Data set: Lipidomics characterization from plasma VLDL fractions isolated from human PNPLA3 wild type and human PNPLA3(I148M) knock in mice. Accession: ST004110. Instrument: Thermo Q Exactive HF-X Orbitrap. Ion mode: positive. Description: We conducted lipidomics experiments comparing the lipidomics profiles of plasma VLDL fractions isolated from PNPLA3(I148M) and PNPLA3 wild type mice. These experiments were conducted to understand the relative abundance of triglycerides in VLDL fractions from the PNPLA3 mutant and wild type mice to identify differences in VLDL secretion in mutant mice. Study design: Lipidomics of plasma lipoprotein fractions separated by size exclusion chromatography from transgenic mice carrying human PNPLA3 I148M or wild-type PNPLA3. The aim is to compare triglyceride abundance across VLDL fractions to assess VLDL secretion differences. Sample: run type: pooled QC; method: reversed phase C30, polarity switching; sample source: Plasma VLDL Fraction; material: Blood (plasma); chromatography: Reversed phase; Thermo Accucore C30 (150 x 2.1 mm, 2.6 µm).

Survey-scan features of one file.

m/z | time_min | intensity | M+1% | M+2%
832.583 | 14.36 | 7.0e6 | 46 | -
202.646 | 14.36 | 2.0e6 | - | -
202.652 | 14.37 | 1.6e6 | - | -
837.621 | 14.43 | 2.2e6 | 32 | -
1008.867 | 14.47 | 2.8e6 | - | -
1042.927 | 14.47 | 2.5e6 | 83 | -
1000.902 | 14.49 | 3.2e6 | 74 | 27
983.876 | 14.50 | 7.2e7 | 68 | 42
1071.939 | 14.50 | 6.0e6 | 67 | 29
1005.857 | 14.51 | 4.5e7 | 68 | 25
550.629 | 14.51 | 9.9e6 | 44 | 9
1028.919 | 14.51 | 3.7e6 | 44 | 16
1068.943 | 14.51 | 2.0e6 | 62 | 35
1041.929 | 14.51 | 1.5e6 | - | -
1067.944 | 14.51 | 1.4e6 | - | -
1021.831 | 14.53 | 2.5e6 | 63 | -
1003.841 | 14.53 | 1.5e6 | - | -
981.860 | 14.53 | 1.5e6 | 63 | -
963.907 | 14.54 | 1.6e7 | 68 | 26
1027.913 | 14.56 | 4.1e6 | - | -
786.601 | 14.60 | 2.6e8 | 49 | 13
808.583 | 14.60 | 7.8e6 | 57 | -
786.533 | 14.63 | 1.3e6 | 45 | -
768.554 | 14.66 | 5.4e6 | 45 | 13
744.554 | 14.88 | 2.0e6 | 48 | -
774.601 | 14.99 | 1.8e6 | 48 | 16
836.617 | 15.00 | 1.8e6 | 57 | -
758.222 | 15.04 | 2.2e6 | 74 | 57
812.617 | 15.05 | 2.0e7 | 53 | 14
776.559 | 15.07 | 2.7e6 | 51 | 14
746.606 | 15.22 | 2.5e6 | 48 | 12
824.617 | 15.26 | 2.0e6 | 55 | 17
778.575 | 15.37 | 2.7e6 | 51 | 16
752.559 | 15.49 | 1.3e6 | 57 | 17
800.617 | 15.50 | 4.3e6 | 50 | 14
796.622 | 15.53 | 1.5e6 | 58 | 17
785.654 | 15.65 | 3.5e6 | 51 | 13
762.601 | 15.77 | 3.6e6 | 48 | 14
754.576 | 15.78 | 1.6e6 | 48 | 14
759.638 | 15.80 | 1.8e6 | 45 | 15
663.580 | 15.80 | 1.3e6 | 59 | -
788.617 | 15.86 | 2.6e7 | 50 | 15
811.669 | 15.87 | 8.7e6 | 54 | 16
610.540 | 15.93 | 3.5e6 | 38 | 8
605.583 | 15.93 | 2.3e6 | 38 | -
838.633 | 16.09 | 1.3e6 | 56 | 24
785.654 | 16.12 | 2.7e6 | 48 | 15
832.241 | 16.17 | 2.1e6 | 73 | 61
814.632 | 16.28 | 2.0e6 | 50 | 17
799.669 | 16.39 | 2.1e6 | 58 | 13
806.607 | 16.85 | 1.3e6 | 52 | -
758.570 | 16.90 | 5.8e6 | - | -
753.614 | 16.90 | 4.8e6 | 39 | -
760.583 | 16.90 | 2.3e6 | 42 | -
786.601 | 16.90 | 2.1e6 | 52 | -
810.601 | 16.90 | 2.0e6 | - | -
225.171 | 16.98 | 3.7e6 | - | -
906.260 | 16.98 | 2.2e6 | 79 | 73
813.685 | 16.99 | 3.6e7 | 54 | 14
691.611 | 17.10 | 7.2e6 | 50 | 14
669.629 | 17.10 | 5.6e6 | 44 | -
649.661 | 17.10 | 2.2e6 | 49 | 13
671.641 | 17.10 | 1.9e6 | 42 | 11
686.657 | 17.11 | 3.9e6 | 44 | 6
757.693 | 17.11 | 1.9e6 | 56 | -
369.351 | 17.14 | 2.0e6 | 34 | -
563.444 | 17.14 | 1.6e6 | 43 | -
782.606 | 17.16 | 1.6e6 | 44 | 15
787.669 | 17.21 | 1.5e7 | 50 | 16
980.279 | 17.62 | 2.0e6 | 95 | 88
939.849 | 17.64 | 1.8e6 | 70 | 46
961.831 | 17.65 | 2.0e6 | 77 | 23
801.685 | 17.80 | 3.6e6 | 51 | 13
563.533 | 17.80 | 2.7e6 | - | -
989.863 | 17.95 | 8.9e6 | 66 | 23
967.881 | 17.95 | 8.8e6 | 64 | 47
947.912 | 17.95 | 2.4e6 | 71 | 21
1054.298 | 18.13 | 1.9e6 | 104 | 106
533.541 | 18.20 | 1.5e6 | - | -
815.700 | 18.35 | 7.1e6 | 54 | 15
967.881 | 18.48 | 1.5e7 | 66 | 42
989.863 | 18.48 | 1.4e7 | 70 | 27
947.912 | 18.48 | 3.3e6 | 61 | 24
1055.945 | 18.48 | 1.4e6 | 82 | 31
1266.132 | 18.53 | 5.9e6 | 91 | 67
1288.114 | 18.53 | 4.4e6 | 84 | 37
1283.159 | 18.53 | 2.3e6 | 84 | 41
1246.164 | 18.55 | 1.3e6 | 88 | 36
1130.316 | 18.58 | 1.9e6 | 63 | 36
1128.317 | 18.58 | 1.7e6 | 95 | -
536.523 | 18.59 | 1.4e6 | 44 | -
209.176 | 18.65 | 1.6e6 | - | -
327.250 | 18.78 | 2.7e6 | - | -
1202.336 | 18.94 | 1.5e6 | 111 | -
211.155 | 19.07 | 2.2e6 | - | -
679.575 | 19.09 | 1.2e6 | - | -
591.565 | 19.10 | 3.4e6 | - | -
940.740 | 19.13 | 1.9e6 | 65 | 22
592.564 | 19.15 | 1.3e6 | - | -
721.585 | 19.16 | 1.9e6 | 44 | -
1277.356 | 19.26 | 1.4e6 | 103 | 79
916.740 | 19.36 | 1.7e6 | 65 | 23
966.755 | 19.38 | 6.2e6 | 70 | 30
971.711 | 19.38 | 1.3e6 | 91 | 30
561.572 | 19.55 | 1.8e6 | - | -
942.755 | 19.58 | 1.3e7 | 71 | 25
947.711 | 19.58 | 2.4e6 | 65 | 24
992.771 | 19.61 | 8.1e6 | 76 | 32
997.727 | 19.61 | 1.3e6 | 74 | 25
408.308 | 19.65 | 1.3e6 | - | -
564.556 | 19.67 | 1.5e6 | 46 | -
343.173 | 19.71 | 2.2e6 | - | -
968.771 | 19.80 | 2.4e7 | 68 | 25
973.726 | 19.81 | 3.3e6 | 66 | 24
1039.808 | 19.81 | 1.8e6 | 64 | 31
868.739 | 19.89 | 4.6e6 | 61 | -
918.755 | 19.90 | 1.2e7 | 65 | 26
892.740 | 19.90 | 3.3e6 | 63 | -
923.711 | 19.90 | 2.1e6 | 59 | 29
217.105 | 19.92 | 1.5e6 | - | -
942.755 | 19.95 | 1.7e6 | 92 | -
633.632 | 19.97 | 1.4e6 | - | -
944.771 | 20.00 | 4.5e7 | 70 | 24
949.726 | 20.00 | 5.9e6 | 69 | 24
1015.808 | 20.00 | 3.3e6 | 67 | 25
894.755 | 20.10 | 1.0e7 | 65 | 25
899.711 | 20.10 | 1.7e6 | 69 | -
994.786 | 20.12 | 8.3e6 | 72 | 28
868.739 | 20.12 | 6.1e6 | 63 | -
842.724 | 20.12 | 1.6e6 | 60 | -
918.755 | 20.13 | 4.8e6 | 69 | -
968.771 | 20.15 | 6.7e6 | 65 | -
818.723 | 20.21 | 3.1e6 | 64 | 19
906.755 | 20.21 | 1.5e6 | 60 | -
792.708 | 20.22 | 1.6e6 | 55 | -
620.595 | 20.25 | 1.3e6 | - | -
849.694 | 20.26 | 1.5e6 | 59 | -
844.739 | 20.28 | 9.1e6 | 60 | 19
870.755 | 20.29 | 3.5e7 | 59 | 20
875.711 | 20.29 | 4.4e6 | 63 | 22
941.792 | 20.29 | 2.3e6 | 57 | 23
970.786 | 20.31 | 2.3e7 | 69 | 26
975.742 | 20.31 | 2.1e6 | 74 | 27
1041.824 | 20.31 | 1.3e6 | 74 | 38
894.755 | 20.32 | 2.4e7 | 65 | -
619.596 | 20.32 | 3.5e6 | - | -
899.711 | 20.32 | 3.0e6 | 58 | -
965.792 | 20.32 | 1.3e6 | 70 | -
944.771 | 20.34 | 1.2e7 | 62 | -
896.770 | 20.36 | 5.2e7 | 63 | 21
901.725 | 20.36 | 6.4e6 | 59 | 20
967.807 | 20.38 | 3.6e6 | 59 | 21
599.503 | 20.38 | 1.4e6 | 39 | -
868.740 | 20.44 | 1.9e6 | 69 | -
951.741 | 20.47 | 6.5e6 | 79 | 31
946.786 | 20.48 | 8.7e7 | 67 | 24
1017.823 | 20.48 | 4.9e6 | 70 | 24
908.771 | 20.48 | 1.7e6 | 57 | 29
832.739 | 20.48 | 1.6e6 | 48 | -
870.755 | 20.50 | 4.2e7 | 61 | 21
875.711 | 20.50 | 4.5e6 | 60 | 18
941.792 | 20.50 | 2.5e6 | 83 | 28
575.503 | 20.50 | 1.8e6 | 41 | -
968.915 | 20.50 | 1.5e6 | 52 | -
996.800 | 20.50 | 1.5e6 | 74 | -
951.884 | 20.50 | 1.2e6 | 64 | -
920.771 | 20.51 | 1.3e8 | 66 | 26
925.726 | 20.51 | 1.0e7 | 65 | -
991.808 | 20.51 | 7.4e6 | 78 | 28
589.603 | 20.51 | 2.2e6 | - | -
941.702 | 20.51 | 1.4e6 | 63 | -
973.804 | 20.52 | 2.8e6 | - | -
592.588 | 20.52 | 1.6e6 | 41 | -
271.151 | 20.55 | 2.7e6 | - | -
858.755 | 20.57 | 4.1e6 | 60 | -
884.771 | 20.57 | 3.1e6 | 60 | 22
844.739 | 20.61 | 2.5e6 | 62 | -
927.741 | 20.65 | 6.0e6 | 63 | 24
993.824 | 20.65 | 4.5e6 | 57 | 22
922.786 | 20.67 | 7.0e7 | 66 | 23
896.771 | 20.68 | 9.5e7 | 61 | -
901.726 | 20.68 | 8.1e6 | 59 | -
967.808 | 20.68 | 5.5e6 | 65 | -
794.722 | 20.68 | 2.1e6 | 56 | 18
908.771 | 20.68 | 2.0e6 | 78 | -
998.817 | 20.70 | 1.4e6 | 82 | 31
1250.138 | 20.74 | 1.6e6 | 94 | 48
846.755 | 20.76 | 1.0e8 | 56 | 19
851.710 | 20.76 | 8.9e6 | 58 | 17
917.792 | 20.76 | 5.3e6 | 76 | 21
573.488 | 20.76 | 2.7e6 | 45 | -
549.487 | 20.76 | 1.8e6 | 33 | -
825.695 | 20.77 | 1.2e6 | 52 | -
820.739 | 20.78 | 1.1e7 | 60 | 18
934.786 | 20.78 | 1.7e6 | 68 | -
898.786 | 20.81 | 2.3e8 | 62 | 20
903.741 | 20.81 | 1.4e7 | 66 | 21
969.823 | 20.81 | 1.3e7 | 59 | 23
601.519 | 20.81 | 4.0e6 | 44 | -
224.691 | 20.81 | 2.0e6 | 23 | -
224.698 | 20.81 | 1.6e6 | - | -
919.716 | 20.81 | 1.6e6 | 58 | -
224.942 | 20.83 | 1.3e6 | - | -
872.771 | 20.84 | 4.1e8 | 62 | 19
575.503 | 20.84 | 8.5e6 | 44 | -
599.503 | 20.84 | 6.2e6 | 42 | -
893.700 | 20.84 | 3.3e6 | 56 | -
218.194 | 20.84 | 3.1e6 | 22 | -
915.814 | 20.84 | 2.3e6 | 60 | -
939.811 | 20.84 | 2.0e6 | 68 | -
218.445 | 20.84 | 2.0e6 | - | -
911.790 | 20.84 | 1.5e6 | - | -
454.374 | 20.84 | 1.3e6 | - | -
877.726 | 20.86 | 2.5e7 | 59 | 22
943.808 | 20.86 | 2.4e7 | 66 | 24
218.187 | 20.86 | 3.6e6 | 20 | -
855.745 | 20.86 | 2.7e6 | 54 | -
218.438 | 20.86 | 2.2e6 | - | -
928.797 | 20.86 | 1.9e6 | 48 | -
661.663 | 20.88 | 1.7e6 | - | -
424.363 | 20.88 | 1.3e6 | - | -
948.802 | 20.90 | 4.0e7 | 67 | -
953.757 | 20.90 | 2.7e6 | 60 | -
1019.840 | 20.90 | 2.4e6 | 58 | -
972.801 | 20.91 | 3.8e6 | 70 | -
700.632 | 20.91 | 1.8e6 | - | -
922.787 | 20.94 | 1.2e8 | 67 | -
927.742 | 20.94 | 8.6e6 | 66 | -
993.824 | 20.94 | 6.6e6 | 67 | -
577.518 | 20.94 | 2.0e6 | 46 | -
910.786 | 20.94 | 1.9e6 | - | -
815.782 | 20.94 | 1.6e6 | 49 | -
896.771 | 20.99 | 2.2e7 | 64 | -
886.786 | 20.99 | 8.4e6 | 58 | 18
974.817 | 20.99 | 5.8e6 | 65 | -
901.726 | 20.99 | 2.0e6 | 59 | -
967.808 | 20.99 | 1.3e6 | 63 | -
860.771 | 21.02 | 1.4e7 | 64 | 21
865.727 | 21.02 | 1.4e6 | 60 | -
851.679 | 21.03 | 2.3e6 | 69 | 24
369.351 | 21.05 | 1.4e6 | 38 | -
912.801 | 21.06 | 1.5e6 | - | -
924.802 | 21.07 | 5.1e7 | 67 | 22
929.757 | 21.07 | 4.0e6 | 56 | 22
913.804 | 21.07 | 1.4e6 | - | -
995.839 | 21.09 | 2.6e6 | 69 | 30
903.742 | 21.10 | 5.5e6 | 69 | -
898.787 | 21.12 | 7.6e7 | 63 | -
969.823 | 21.12 | 3.9e6 | 74 | -
950.816 | 21.13 | 1.1e7 | 69 | 25
647.627 | 21.13 | 2.9e6 | 51 | -
689.693 | 21.13 | 1.8e6 | 57 | -
877.726 | 21.13 | 1.2e6 | - | -
872.771 | 21.15 | 1.8e7 | 63 | -
900.836 | 21.16 | 3.4e7 | 56 | 16
834.754 | 21.16 | 3.2e7 | 60 | 17
207.451 | 21.16 | 5.9e6 | 18 | -
207.702 | 21.16 | 3.2e6 | - | -
850.727 | 21.16 | 3.2e6 | 68 | -
871.844 | 21.16 | 1.8e6 | - | -
896.841 | 21.16 | 1.7e6 | 85 | -
666.602 | 21.16 | 1.3e6 | - | -
829.799 | 21.18 | 7.0e8 | 55 | 16
828.793 | 21.18 | 4.7e7 | - | -
570.547 | 21.18 | 4.6e7 | 36 | 8
523.472 | 21.18 | 1.7e7 | 42 | 7
1641.563 | 21.18 | 6.8e6 | 113 | 52
872.841 | 21.18 | 3.6e6 | 47 | -
569.541 | 21.18 | 3.5e6 | - | -
882.826 | 21.18 | 2.8e6 | 68 | -
856.808 | 21.18 | 2.7e6 | - | -
857.823 | 21.18 | 2.6e6 | 65 | -
885.824 | 21.18 | 2.5e6 | 76 | -
1646.515 | 21.18 | 2.2e6 | 87 | 64
899.831 | 21.18 | 2.2e6 | - | -
833.746 | 21.18 | 2.2e6 | - | -
936.802 | 21.18 | 1.5e6 | 65 | -
986.905 | 21.18 | 1.4e6 | - | -
207.445 | 21.19 | 6.2e6 | 17 | -
207.696 | 21.19 | 3.6e6 | - | -
827.786 | 21.19 | 1.7e6 | - | -
549.487 | 21.20 | 2.3e6 | - | -
224.839 | 21.20 | 1.6e6 | - | -
822.755 | 21.22 | 1.5e7 | 58 | 17
225.195 | 21.22 | 2.2e6 | - | -
953.827 | 21.22 | 1.6e6 | - | -
1686.553 | 21.22 | 1.5e6 | 112 | 61
900.801 | 21.23 | 2.5e8 | 66 | 22
971.839 | 21.23 | 1.3e7 | 67 | 23
905.757 | 21.23 | 9.0e6 | 64 | 22
349.295 | 21.23 | 2.3e6 | - | -
225.202 | 21.23 | 2.2e6 | - | -
225.453 | 21.23 | 1.5e6 | - | -
930.812 | 21.25 | 3.2e6 | 71 | -
603.533 | 21.25 | 3.2e6 | 49 | -
617.634 | 21.25 | 2.4e6 | - | -
1757.557 | 21.25 | 1.9e6 | 82 | 96
796.740 | 21.25 | 1.8e6 | 81 | -
213.196 | 21.25 | 1.4e6 | - | -
874.786 | 21.26 | 7.5e8 | 62 | 20
945.823 | 21.26 | 4.3e7 | 60 | 22
879.741 | 21.26 | 2.9e7 | 61 | 20
601.519 | 21.26 | 1.8e7 | 40 | -
575.503 | 21.26 | 1.5e7 | 38 | -
577.519 | 21.26 | 1.0e7 | 34 | -
218.691 | 21.26 | 6.2e6 | 21 | -
218.698 | 21.26 | 5.8e6 | 17 | -
218.942 | 21.26 | 3.9e6 | - | -
917.830 | 21.26 | 3.8e6 | 57 | -
1731.540 | 21.26 | 3.6e6 | 152 | -
218.949 | 21.26 | 3.5e6 | - | -
875.891 | 21.26 | 3.3e6 | - | -
895.715 | 21.26 | 3.0e6 | 71 | -
875.689 | 21.26 | 2.7e6 | - | -
942.832 | 21.26 | 2.0e6 | 46 | -
916.832 | 21.26 | 1.7e6 | - | -
857.760 | 21.26 | 1.7e6 | 74 | 65
438.379 | 21.28 | 2.3e6 | - | -
941.829 | 21.28 | 2.1e6 | - | -
224.836 | 21.29 | 1.4e6 | - | -
848.771 | 21.30 | 1.2e8 | 60 | 18
926.817 | 21.30 | 2.6e7 | 74 | 26
853.726 | 21.30 | 6.9e6 | 64 | 16
919.806 | 21.30 | 6.5e6 | 63 | 24
551.503 | 21.30 | 2.9e6 | - | -
997.855 | 21.30 | 2.0e6 | 42 | -
786.680 | 21.30 | 1.3e6 | - | -
785.670 | 21.32 | 1.5e6 | - | -
931.772 | 21.32 | 1.3e6 | 70 | -
912.801 | 21.36 | 1.4e6 | 83 | -
976.833 | 21.38 | 3.0e6 | 67 | 28
723.660 | 21.39 | 3.8e6 | 49 | -
369.351 | 21.39 | 1.6e6 | 33 | -
862.786 | 21.41 | 1.1e7 | 59 | 17
952.831 | 21.42 | 5.5e6 | 52 | -
950.818 | 21.44 | 8.5e6 | 67 | -
836.771 | 21.45 | 4.3e6 | 64 | 20
914.818 | 21.46 | 3.1e6 | 63 | 27
888.802 | 21.49 | 1.2e7 | 63 | 19
924.802 | 21.49 | 7.5e6 | 67 | -
707.606 | 21.49 | 4.0e6 | 47 | 14
810.755 | 21.51 | 2.3e6 | 52 | 19
688.604 | 21.55 | 2.4e6 | 62 | 17
723.660 | 21.60 | 3.0e6 | 59 | -
902.818 | 21.61 | 1.2e8 | 67 | 24
926.818 | 21.61 | 2.3e7 | 66 | -
907.773 | 21.61 | 5.7e6 | 58 | 21
973.855 | 21.61 | 5.2e6 | 88 | 29
603.534 | 21.63 | 1.1e7 | 41 | 11
876.802 | 21.64 | 4.3e8 | 62 | 19
947.839 | 21.64 | 2.1e7 | 67 | 21
881.757 | 21.64 | 1.9e7 | 60 | 23
245.124 | 21.64 | 5.1e6 | - | -
219.195 | 21.64 | 4.1e6 | 20 | -
219.202 | 21.64 | 3.1e6 | 23 | -
219.446 | 21.64 | 2.6e6 | - | -
1735.573 | 21.64 | 2.0e6 | 159 | 83
219.453 | 21.64 | 1.8e6 | - | -
577.519 | 21.65 | 1.8e7 | 40 | 9
900.802 | 21.65 | 1.2e7 | 75 | -
231.109 | 21.65 | 4.2e6 | - | -
366.321 | 21.65 | 3.4e6 | - | -
897.732 | 21.65 | 2.0e6 | 83 | -
250.988 | 21.65 | 1.7e6 | - | -
919.845 | 21.65 | 1.5e6 | 65 | -
932.831 | 21.65 | 1.3e6 | 68 | -
943.844 | 21.65 | 1.3e6 | 86 | -
928.832 | 21.67 | 3.3e7 | 67 | 22
876.701 | 21.67 | 2.5e6 | - | -
999.869 | 21.67 | 1.9e6 | 56 | -
850.786 | 21.68 | 1.0e8 | 57 | 19
855.742 | 21.68 | 5.5e6 | 60 | 14
921.822 | 21.68 | 5.3e6 | 72 | 26
551.503 | 21.71 | 2.8e6 | 38 | -
369.351 | 21.73 | 6.1e7 | 30 | 4
714.619 | 21.73 | 5.7e7 | 52 | 15
1411.203 | 21.73 | 3.2e6 | 101 | 49
719.574 | 21.73 | 2.9e6 | 40 | -
824.771 | 21.74 | 2.2e7 | 59 | 18
954.848 | 21.74 | 2.5e6 | 79 | 34
890.818 | 21.86 | 6.9e6 | 62 | 21
383.367 | 21.89 | 1.5e6 | 33 | -
864.802 | 21.90 | 4.8e6 | 64 | 17
728.634 | 21.90 | 1.3e6 | - | -
916.833 | 21.94 | 2.3e6 | 71 | 20
860.807 | 21.94 | 1.7e6 | 47 | -
422.341 | 21.96 | 5.7e6 | 28 | -
665.599 | 21.96 | 2.5e6 | - | -
675.659 | 21.96 | 2.5e6 | 45 | -
838.786 | 21.96 | 2.4e6 | 57 | -
391.284 | 21.96 | 2.3e6 | 22 | -
666.658 | 21.96 | 2.1e6 | 35 | -
711.547 | 21.96 | 1.2e6 | - | -
369.351 | 21.97 | 2.8e8 | 29 | 4
690.619 | 21.97 | 1.3e8 | 51 | 15
1363.205 | 21.97 | 4.1e7 | 113 | 57
701.619 | 21.97 | 2.5e7 | - | -
695.574 | 21.97 | 1.4e7 | 47 | 13
663.454 | 21.97 | 4.0e6 | 45 | 9
673.592 | 21.97 | 3.5e6 | 52 | -
